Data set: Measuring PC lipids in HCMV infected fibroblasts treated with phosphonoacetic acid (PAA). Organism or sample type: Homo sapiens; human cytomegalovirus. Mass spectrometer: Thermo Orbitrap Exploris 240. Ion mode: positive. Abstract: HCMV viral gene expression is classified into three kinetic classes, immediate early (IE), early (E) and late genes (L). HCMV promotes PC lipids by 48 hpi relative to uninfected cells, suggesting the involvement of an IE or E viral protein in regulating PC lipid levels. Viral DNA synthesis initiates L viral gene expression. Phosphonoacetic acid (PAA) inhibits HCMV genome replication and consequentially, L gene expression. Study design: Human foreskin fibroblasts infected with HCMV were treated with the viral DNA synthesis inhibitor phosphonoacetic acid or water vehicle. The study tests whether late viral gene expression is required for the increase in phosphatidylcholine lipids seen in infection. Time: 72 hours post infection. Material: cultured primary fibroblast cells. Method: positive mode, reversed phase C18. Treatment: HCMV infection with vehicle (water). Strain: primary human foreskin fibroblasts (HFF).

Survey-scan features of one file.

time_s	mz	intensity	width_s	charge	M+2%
377	684.4553	1.9e5	12	-	-
377	409.3102	1.7e5	17	-	-
377	717.5543	1.7e5	9	-	-
377	664.4912	1.6e5	10	-	-
377	685.4583	1.5e5	11	-	-
377	337.2739	1.4e5	10	-	-
377	566.4176	1.3e5	6	-	-
377	424.3293	1.2e5	10	-	-
377	717.2294	1.2e5	5	-	-
377	687.5434	1.0e5	6	-	-
378	814.5592	4.1e5	13	1	-
378	841.4972	1.7e5	8	-	-
378	778.5586	1.4e5	5	-	-
378	716.2290	1.3e5	8	-	-
378	289.2096	1.2e5	6	-	-
378	274.2740	1.0e5	17	-	-
378	687.2005	1.0e5	8	-	-
379	879.4969	5.1e5	5	1	-
379	1170.7439	3.3e5	5	1	-
379	1015.4720	1.4e5	6	-	-
379	804.6115	1.3e5	5	-	-
379	797.5293	7.8e4	6	-	-
380	575.5032	7.6e5	10	1	-
380	835.5331	5.3e5	8	1	-
380	799.6399	5.0e5	3	-	-
380	900.5596	4.0e5	6	1	-
380	1087.6869	1.9e5	4	-	-
380	906.5166	1.7e5	17	-	-
380	283.2631	1.2e5	19	-	-
380	332.3313	1.1e5	10	-	-
381	694.5224	8.5e5	4	1	-
381	672.5409	5.6e5	4	-	-
381	599.5034	4.8e5	5	-	-
381	859.5316	3.6e5	6	1	-
381	903.4966	3.2e5	5	1	-
381	279.0931	1.7e5	16	-	-
381	1104.6192	1.6e5	4	-	-
381	864.5743	1.6e5	6	-	-
381	738.5278	1.6e5	5	-	-
381	835.2395	1.2e5	14	-	-
381	772.5474	1.2e5	11	-	-
381	538.5383	1.1e5	6	-	-
382	1062.6346	6.5e5	4	1	24
382	463.4258	3.2e5	14	1	-
382	1182.6341	3.0e5	5	1	-
382	836.6327	1.1e5	10	-	-
383	726.5027	9.2e5	7	1	-
383	771.5144	9.1e5	6	1	-
383	766.5596	7.2e5	5	1	-
383	749.5320	6.6e5	5	1	-
383	712.4863	6.2e5	13	1	-
383	793.4963	3.3e5	5	1	-
383	313.2737	2.9e5	6	-	-
383	731.5223	1.9e5	8	-	-
383	395.3496	1.8e5	5	-	-
383	850.6524	1.2e5	4	-	-
383	732.5532	1.1e5	7	-	-
383	201.2043	9.6e4	5	-	-
383	590.4778	7.0e4	9	-	-
384	816.5750	4.6e5	9	1	-
384	833.5000	2.6e5	7	-	-
384	618.4646	1.7e5	12	-	-
384	433.3313	1.1e5	11	-	-
384	908.2584	8.7e4	8	-	-
385	926.5754	4.5e5	5	1	-
385	764.5437	4.1e5	6	1	-
385	769.4987	2.7e5	5	-	-
385	636.4596	9.1e4	4	-	-
386	840.5751	5.0e5	9	1	-
386	923.5026	2.8e5	4	-	-
386	755.6141	2.8e5	4	-	-
386	1004.6827	2.2e5	5	-	-
386	608.4649	2.2e5	10	-	-
386	1065.4878	1.9e5	7	-	-
386	1046.7303	1.8e5	4	-	-
386	944.6225	1.7e5	4	-	-
386	699.2554	7.4e4	7	-	-
387	885.5489	9.1e5	6	1	-
387	340.3572	6.0e5	6	1	-
387	734.4963	5.5e5	16	1	-
387	756.4783	2.1e5	15	-	-
387	986.6695	1.7e5	6	-	-
387	421.3652	1.5e5	4	-	-
387	226.1994	1.0e5	7	-	-
388	876.6683	7.9e5	5	1	16
388	698.5561	6.8e5	5	1	-
388	720.5376	6.6e5	6	1	-
388	834.6220	6.4e5	5	1	-
388	690.5072	4.5e5	14	1	-
388	862.6535	4.4e5	5	1	-
388	738.5644	3.7e5	7	1	-
388	836.4629	3.6e5	9	1	-
388	634.4807	3.5e5	8	-	-
388	813.5017	3.4e5	6	1	-
388	716.4629	2.4e5	9	-	-
388	602.5222	2.4e5	12	-	-
388	226.2166	2.0e5	25	-	-
388	761.2206	1.7e5	41	-	-
388	564.5464	1.7e5	11	-	-
388	432.4049	1.4e5	4	-	-
